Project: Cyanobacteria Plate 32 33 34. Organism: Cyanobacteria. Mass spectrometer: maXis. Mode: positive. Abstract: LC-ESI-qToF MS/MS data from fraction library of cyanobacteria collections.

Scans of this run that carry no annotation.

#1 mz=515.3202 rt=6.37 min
mass/charge:
133.0826 194.1042 313.2683 327.1982 328.2090 339.2977 357.2926 402.2654 403.2604 513.4256 515.3183
relative abundance:
4 4 7 4 8 4 4 3 4 6 100

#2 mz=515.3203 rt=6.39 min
mass/charge:
131.0837 314.2747 327.2053 328.2022 339.2937 357.2928 381.1759 497.3563 515.3191
relative abundance:
4 4 4 6 5 4 4 5 100

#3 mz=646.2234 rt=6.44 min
mass/charge:
121.0633 135.0824 171.0571 185.1277 205.1140 233.1919 263.9977 277.2222 301.0272 331.1766 342.0679 343.0779 363.0645 376.0663 385.1432 387.1227 497.3117 499.1913 502.1622 503.1624 504.1580 505.1606 546.1519 547.1553 599.2317 643.3674 644.3688 646.2209
relative abundance:
9 9 8 8 10 24 9 10 9 8 10 14 19 8 10 16 9 8 100 31 13 10 47 9 8 23 15 98

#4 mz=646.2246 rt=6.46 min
mass/charge:
121.0633 123.1150 135.1156 147.0783 207.1353 229.1941 233.1866 334.1865 342.0767 363.0664 376.0667 386.0537 420.0454 487.1346 497.3062 500.1529 501.1528 502.1597 503.1639 504.1611 505.1572 546.1500 547.1596 548.1508 599.2407 643.3686 644.3690 646.2228
relative abundance:
11 8 11 9 7 8 7 10 10 39 7 10 14 13 8 12 11 100 26 14 9 44 13 10 15 18 12 83

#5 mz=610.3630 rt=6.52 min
mass/charge:
121.1031 131.0724 608.3816 610.3635
relative abundance:
8 8 12 100

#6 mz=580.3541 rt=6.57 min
mass/charge:
157.0999 165.0887 198.0896 263.1179 367.3400 472.3773 580.3492
relative abundance:
9 15 10 8 10 8 100

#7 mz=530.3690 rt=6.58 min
mass/charge:
93.0724 119.0820 121.0658 122.0685 127.0411 133.0841 135.0772 136.0860 149.0903 165.0912 172.0950 177.1169 209.1186 219.1217 233.1917 234.1924 277.2209 313.2771 315.1806 316.1839 427.3047 428.3112 528.1874 530.3687
relative abundance:
4 3 34 8 4 15 4 3 5 13 4 4 9 4 9 5 7 4 20 10 30 7 4 100

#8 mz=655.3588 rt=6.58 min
mass/charge:
109.1009 133.0639 135.0785 139.0727 155.0732 292.2304 313.2769 455.3363 475.3369 519.2519 619.3763 620.3808 652.4396 653.3345 653.3954 655.3591
relative abundance:
10 5 7 5 7 5 16 6 11 11 6 6 8 9 6 100

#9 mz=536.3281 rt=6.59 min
mass/charge:
121.1009 131.0846 137.1330 169.0466 193.1017 197.0764 213.0771 242.1123 265.2562 301.1191 348.1927 357.3003 423.2021 449.2876 450.2952 536.3277
relative abundance:
6 8 5 6 11 9 6 8 6 5 5 8 10 7 6 100

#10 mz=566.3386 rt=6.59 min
mass/charge:
188.0556 215.1064 287.1545 566.3381
relative abundance:
25 20 15 100

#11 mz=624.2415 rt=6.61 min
mass/charge:
107.0488 141.0373 172.0777 191.1754 195.0039 197.0203 212.0305 213.0355 311.0989 312.0990 313.2735 352.0622 353.0653 357.1035 358.1093 359.1008 393.9708 451.1300 452.1310 453.1247 479.1191 480.1173 497.1334 498.1374 499.1351 540.0053 622.0282 624.2407
relative abundance:
11 9 17 7 23 19 40 7 40 14 11 24 9 61 9 9 9 26 20 9 25 9 100 29 20 9 65 49

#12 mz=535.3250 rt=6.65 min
mass/charge:
109.1040 121.0996 140.0832 197.0734 198.0832 213.0770 242.2191 266.1552 276.1741 278.1938 285.1338 312.1613 357.2999 386.2833 414.2889 417.3289 432.3080 435.3405 473.3596 491.3607 501.4380 519.3629 520.3666 533.3787 535.3248
relative abundance:
4 3 3 2 2 4 2 4 4 2 7 3 3 6 5 4 3 3 3 3 2 14 2 2 100

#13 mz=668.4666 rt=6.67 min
mass/charge:
123.0596 123.0883 132.0099 184.0438 189.1595 201.0693 202.0740 218.0934 227.0467 278.2443 313.2705 407.2355 408.2363 408.2773 409.2529 424.2579 425.2455 426.2795 442.2745 443.2841 468.2829 595.2177 632.4421 650.4489 651.4606 665.3251 666.4451 668.4640
relative abundance:
6 8 8 8 6 61 6 6 12 13 18 17 6 11 26 26 14 10 14 6 6 7 13 10 6 7 32 100

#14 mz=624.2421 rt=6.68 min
mass/charge:
99.0265 109.1047 141.0385 145.1026 172.0790 173.0788 195.0044 212.0303 213.0331 247.9341 311.0975 339.2679 352.0590 353.0585 357.1027 358.1088 415.9633 451.1337 452.1375 477.9905 479.1227 497.1342 498.1377 499.1309 500.1301 540.0071 622.0289 624.2419
relative abundance:
12 9 9 9 19 8 9 50 12 8 42 9 26 11 50 11 9 36 15 11 18 100 34 29 9 15 95 52

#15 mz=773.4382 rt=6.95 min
mass/charge:
147.1182 162.1002 237.0900 313.2725 594.4111 735.4774 771.4416 773.4422
relative abundance:
7 5 7 5 7 10 100 57

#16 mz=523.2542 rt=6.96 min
mass/charge:
133.0903 145.0651 188.0519 235.1087 305.1625 321.1684 322.1815 323.1917 379.1861 521.3145 523.2538
relative abundance:
3 6 5 2 4 4 5 2 4 2 100

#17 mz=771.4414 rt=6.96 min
mass/charge:
119.0845 151.1131 157.0562 169.0834 177.1259 283.1428 309.1621 339.1879 340.2036 345.1989 353.1767 399.2221 501.2452 594.3947 595.3879 679.4144 735.4717 761.7229 768.3976 769.3957 769.4575 771.4407
relative abundance:
2 4 3 2 3 3 3 2 2 3 3 3 3 3 2 3 4 3 4 3 2 100

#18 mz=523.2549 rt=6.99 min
mass/charge:
121.0995 147.0506 149.0980 170.1172 189.0572 281.2219 341.2951 521.3352 523.2540
relative abundance:
8 5 7 6 5 8 5 6 100

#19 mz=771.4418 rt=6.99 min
mass/charge:
141.0503 145.0997 149.1015 251.1262 277.1449 313.2742 381.2003 501.2467 769.4071 769.4791 771.4412
relative abundance:
5 5 5 7 7 10 8 7 10 5 100

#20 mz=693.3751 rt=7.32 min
mass/charge:
109.0683 119.0801 127.0357 143.0618 155.0700 171.0624 199.0957 200.1049 215.0815 217.1072 243.1192 313.2739 329.1692 390.1360 416.2186 428.2148 493.3488 497.3047 511.3620 690.4168 691.4285 693.3746
relative abundance:
6 8 7 5 6 8 6 5 6 8 7 10 15 14 7 6 7 6 5 5 7 100

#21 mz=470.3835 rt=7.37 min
mass/charge:
109.1030 117.0693 131.0861 135.1179 165.1624 179.1427 183.1741 189.1628 190.1673 197.1510 207.1713 224.2006 242.2098 243.2115 244.2121 438.3592 470.3837
relative abundance:
8 5 5 12 18 7 12 7 4 7 7 13 100 21 6 9 6

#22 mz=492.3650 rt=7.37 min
mass/charge:
121.1015 123.0786 135.0777 135.1150 173.0948 187.1118 197.1335 225.1243 237.1193 242.2104 251.1632 253.1905 264.1907 271.2047 281.1902 299.1979 313.2769 317.2101 359.2269 476.3345 492.3652
relative abundance:
8 9 8 5 5 7 7 8 5 7 8 6 15 5 7 30 9 12 6 6 100

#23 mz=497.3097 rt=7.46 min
mass/charge:
123.0798 133.0995 137.0957 149.0947 151.1104 159.1209 161.1297 163.1513 165.1321 177.1659 189.1642 198.1310 203.1430 221.1889 222.1935 242.1616 249.2158 257.1537 268.1205 271.2057 299.2039 331.2318 341.1964 342.1776 359.2216 465.2780 479.3023 497.3088
relative abundance:
29 7 11 5 7 7 8 5 7 7 8 8 9 100 24 8 7 6 9 12 14 6 5 7 12 8 7 22

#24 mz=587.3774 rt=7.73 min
mass/charge:
107.0486 113.0629 127.0368 135.1210 159.1172 163.1496 173.1333 175.1069 257.0987 313.2706 314.2729 315.2815 331.1358 393.3503 411.3611 412.3578 425.3239 426.3270 429.3716 569.3615 587.3696
relative abundance:
4 2 2 2 3 2 3 2 3 10 3 3 2 3 100 4 5 2 7 4 4

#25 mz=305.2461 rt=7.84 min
mass/charge:
91.0568 95.0867 105.0683 109.1032 121.1016 133.1030 135.1155 137.1331 147.1147 149.0983 149.1339 159.1158 163.1456 177.1663 181.1222 185.1317 187.1506 190.1681 191.1741 195.1354 201.1617 209.1543 221.1526 235.1687 249.1855 259.2059 263.2031 305.2464
relative abundance:
7 8 9 13 11 7 17 7 7 8 7 8 11 7 7 8 7 8 8 7 8 9 10 9 6 7 7 100

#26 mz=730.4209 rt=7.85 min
mass/charge:
149.0620 150.0626 177.1197 201.1318 233.1902 313.2685 314.2781 347.2634 407.1652 416.2220 417.2180 419.2241 483.3583 497.3177 607.4094 651.3196 726.4664 726.5679 727.4788 728.3792 728.4225 728.4666 730.4208
relative abundance:
8 8 2 2 2 2 3 4 2 2 2 3 2 3 2 2 5 2 4 3 3 2 100

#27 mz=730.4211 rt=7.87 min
mass/charge:
149.0570 150.0688 163.1060 185.1282 246.1164 313.2706 416.2147 419.2373 711.6549 726.4659 727.3883 727.4637 728.4233 730.4219
relative abundance:
8 2 3 2 2 3 2 3 3 8 4 6 3 100

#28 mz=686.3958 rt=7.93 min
mass/charge:
149.0635 166.0710 191.1058 202.0632 231.0616 233.1233 253.1439 271.1458 275.0929 303.1198 313.2713 344.2584 435.1966 491.3714 491.4215 492.4084 505.3876 563.3508 567.2785 605.2618 606.3312 635.4098 682.4443 683.1983 683.4446 684.4380 684.6183 686.3959
relative abundance:
2 3 1 1 2 1 1 2 2 2 3 2 1 2 1 1 1 1 2 1 2 2 2 2 3 2 1 100

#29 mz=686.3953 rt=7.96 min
mass/charge:
106.0365 117.0713 129.0668 149.0606 215.0672 225.0900 253.1348 280.1385 313.2732 491.3807 492.3660 493.3862 509.3762 563.3552 683.4438 684.3242 684.4515 686.3929
relative abundance:
3 5 3 6 4 3 3 3 9 5 3 4 4 3 8 3 4 100

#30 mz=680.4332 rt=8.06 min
mass/charge:
105.0310 121.0618 127.0403 147.0856 149.0592 150.0651 151.0631 151.1065 157.0996 161.0996 173.1292 187.1131 233.1872 277.2160 281.1342 313.2736 314.2753 318.2068 319.2162 320.2082 370.2766 497.3073 514.4019 515.4076 519.3568 663.4203 678.4171 680.4315
relative abundance:
22 5 5 7 100 11 5 5 9 5 8 8 8 6 5 14 7 40 7 6 5 7 13 15 6 5 19 37

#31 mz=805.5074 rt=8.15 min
mass/charge:
121.1002 147.1094 159.0821 177.1237 185.0413 187.1048 187.1439 199.1463 225.1393 239.2310 273.1852 295.1630 313.1832 313.2730 314.2741 331.1862 332.2294 349.2259 475.3257 477.3468 497.3070 497.3804 498.3102 549.2695 569.3281 570.3378 680.4137 805.5067
relative abundance:
9 5 4 5 5 5 5 5 5 5 4 4 6 27 5 4 4 5 4 5 32 5 9 13 7 5 4 100

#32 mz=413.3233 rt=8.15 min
mass/charge:
111.1121 159.1134 201.1630 317.2864 335.1729 395.3695 411.3570 413.3235
relative abundance:
4 7 6 4 5 6 9 100

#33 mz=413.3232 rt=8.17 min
mass/charge:
105.0680 129.0726 131.0839 133.1003 135.1139 183.1164 187.1452 199.1434 213.1615 243.2100 253.1933 317.2863 318.2832 382.3651 395.3691 411.3643 413.3234
relative abundance:
7 3 5 5 5 4 3 5 3 4 4 5 4 4 4 12 100

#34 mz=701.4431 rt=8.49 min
mass/charge:
121.0624 121.0979 133.0973 147.1182 149.0954 157.0995 169.0798 181.0841 211.1316 227.1211 249.1467 313.2737 314.2767 373.1495 445.2037 497.3056 498.3105 505.3906 549.3231 569.3020 621.2743 623.2809 659.2805 660.2959 699.4661 701.4425
relative abundance:
12 5 8 5 8 9 9 13 7 8 8 12 17 6 9 22 14 7 5 6 6 5 12 7 5 100

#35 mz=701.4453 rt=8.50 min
mass/charge:
131.0847 147.1201 181.0828 249.1472 313.2712 445.2054 446.2080 497.3068 498.3062 505.3873 519.3666 551.3412 585.2977 586.2939 598.2480 603.2649 623.2885 624.2936 655.4043 656.4013 659.2892 701.4467
relative abundance:
8 5 9 9 30 11 8 14 14 5 6 6 8 6 8 6 7 8 8 6 6 100

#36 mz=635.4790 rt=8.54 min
mass/charge:
123.0788 144.0912 173.1348 175.1474 313.2711 314.2844 367.2300 479.2442 493.2593 519.2461 523.2342 537.2480 547.2314 551.2599 552.2711 553.2802 565.2422 579.2736 618.4400 621.2642 632.4716 633.4274
relative abundance:
24 15 22 16 34 19 16 62 55 16 24 55 34 54 100 16 20 24 18 23 22 15

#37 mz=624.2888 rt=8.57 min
mass/charge:
227.1267 311.9489 313.2722 314.2742 371.1683 455.9853 460.2214 465.3575 476.2208 478.0020 485.2328 487.2145 489.3598 521.2543 522.2596 531.2400 532.2395 536.2551 540.0020 549.2450 550.2618 558.0147 559.2352 560.2367 591.2517 592.2585 622.0295 624.2866
relative abundance:
29 10 29 14 11 21 12 30 11 12 11 14 10 9 11 62 12 13 13 37 25 10 26 15 15 14 100 62

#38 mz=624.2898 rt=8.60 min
mass/charge:
95.0843 131.0921 145.0657 157.0975 313.2724 317.1938 331.9562 335.2218 371.1764 443.3954 455.9866 465.3540 476.2172 503.2399 515.2448 516.2469 531.2402 532.2396 549.2488 550.2567 559.2418 560.2346 591.2578 592.2706 605.4255 609.4031 622.0310 624.2872
relative abundance:
9 9 9 14 20 9 13 9 10 14 19 18 16 20 19 10 20 15 21 14 16 12 12 9 13 13 100 54

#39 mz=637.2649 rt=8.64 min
mass/charge:
144.0945 171.1131 313.2736 316.1561 477.2191 478.2439 491.2452 492.2461 493.2563 500.2274 501.2244 502.2299 503.2020 505.2561 532.2645 533.2560 535.2333 536.2472 537.2522 548.2418 550.2554 551.2596 552.2635 553.2781 563.2295 564.2308 565.2875 637.2670
relative abundance:
7 6 14 6 6 5 38 16 5 5 11 7 5 7 6 5 11 5 7 6 80 30 24 5 14 8 6 100

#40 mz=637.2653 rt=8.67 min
mass/charge:
313.2730 490.2271 491.2435 492.2473 493.2493 501.2276 502.2304 503.2278 505.2582 518.2286 524.2291 533.2552 535.2325 536.2391 537.2458 546.2102 547.2322 548.2426 549.2467 550.2563 551.2584 552.2612 563.2288 564.2324 577.2480 607.2460 621.2723 637.2657
relative abundance:
5 2 23 9 3 7 3 2 5 2 1 2 6 2 3 2 2 2 3 50 18 4 4 2 2 3 2 100

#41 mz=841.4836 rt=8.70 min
mass/charge:
131.0876 239.2372 313.1758 313.2728 314.2767 331.1877 332.1900 363.2124 365.2292 497.3077 498.3122 549.2686 550.2661 569.3236 581.2889 585.4575 586.4581 751.4218 788.5020 803.4928 805.5074 806.5094 807.5118 808.5173 837.5325 838.5349 839.5419 841.4844
relative abundance:
5 7 5 22 12 41 7 5 6 64 22 16 9 4 8 5 6 4 4 5 100 64 12 5 37 33 36 66

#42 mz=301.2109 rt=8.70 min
mass/charge:
95.0879 96.0903 103.0743 109.1040 202.1822 220.2193 221.2266 239.2359 240.2410 257.2459 258.2512 259.2528 275.2553 276.2618 301.2101
relative abundance:
4 3 5 4 4 3 4 6 18 24 100 28 7 27 45

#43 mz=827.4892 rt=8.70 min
mass/charge:
129.0666 133.1025 231.2077 297.1735 301.0917 311.2477 313.2769 373.1017 494.2809 497.3096 520.3041 550.2537 586.4536 589.3007 619.3055 631.4253 633.4439 659.3453 660.3518 686.3923 699.4028 700.3782 740.4155 782.4493 823.5119 824.5235 825.4782 827.4896
relative abundance:
9 16 9 8 8 8 24 8 9 11 8 8 9 11 16 20 11 16 10 8 15 9 8 10 19 20 37 100

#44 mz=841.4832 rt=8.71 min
mass/charge:
239.2340 273.1820 313.2736 314.2764 331.1872 363.2140 365.2266 475.3218 497.3077 498.3121 499.3087 549.2661 569.3369 581.2855 583.3105 585.4564 586.4534 587.4547 604.4655 787.4904 805.5043 806.5103 807.5159 808.5201 837.5286 838.5340 839.5384 841.4850
relative abundance:
11 7 23 10 30 12 15 8 75 14 11 13 6 7 7 6 6 5 6 9 97 47 14 6 40 52 52 100

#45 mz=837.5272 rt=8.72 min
mass/charge:
171.1176 239.2361 273.1855 313.2736 314.2741 331.1862 347.2225 363.2157 365.2314 497.3065 498.3102 517.2710 549.2707 569.3197 581.2971 583.3071 585.4484 603.4585 604.4575 735.4238 805.5042 806.5090 833.4767 833.5502 834.4815 834.5269 835.4976 837.5285
relative abundance:
6 12 8 82 12 10 9 10 7 40 12 7 6 10 7 6 17 12 6 11 35 8 9 7 12 10 24 100

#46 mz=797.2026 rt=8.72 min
mass/charge:
145.1035 147.0798 255.1755 271.1701 273.1852 287.1612 313.2714 314.2738 347.2243 581.2394 583.4427 585.4514 601.4405 616.4478 618.4394 623.1494 624.1569 632.4294 633.4434 634.4586 635.3382 680.1664 723.1656 724.1707 725.1732 738.1894 795.5168 797.2033
relative abundance:
5 5 7 5 8 6 44 6 5 8 6 12 13 5 6 11 6 5 11 7 5 5 60 17 5 5 6 100

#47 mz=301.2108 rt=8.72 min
mass/charge:
95.0835 103.0781 104.0800 119.0853 126.1365 202.1914 240.2371 257.2485 258.2498 259.2521 260.2542 275.2555 276.2602 301.2139
relative abundance:
6 7 6 6 6 7 18 27 100 31 5 15 18 31

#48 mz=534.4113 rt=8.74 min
mass/charge:
224.1978 264.1914 265.1943 293.2076 294.2131 313.2752 500.2234 516.2372 532.3474 534.4113
relative abundance:
1 20 7 9 2 1 1 2 2 100

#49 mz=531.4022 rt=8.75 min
mass/charge:
163.1491 264.1928 265.1971 293.2066 475.3694 516.4084
relative abundance:
6 100 11 42 6 7

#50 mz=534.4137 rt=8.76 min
mass/charge:
149.0933 264.1931 265.1968 266.1992 293.2089 294.2115 475.3776 476.3785 534.4135
relative abundance:
1 24 4 1 7 2 1 1 100

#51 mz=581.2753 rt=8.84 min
mass/charge:
181.1064 291.1989 313.2618 328.2299 382.3620 435.2382 449.2289 475.2430 476.2232 477.2226 479.2342 493.2169 494.2567 504.2390 521.2499 522.2567 523.2610 534.2214 549.2461 550.2533 551.2568 553.2888 578.4324 579.4438 581.2778
relative abundance:
9 6 6 5 7 10 5 7 12 7 6 7 7 5 10 7 5 7 21 25 11 8 9 7 100
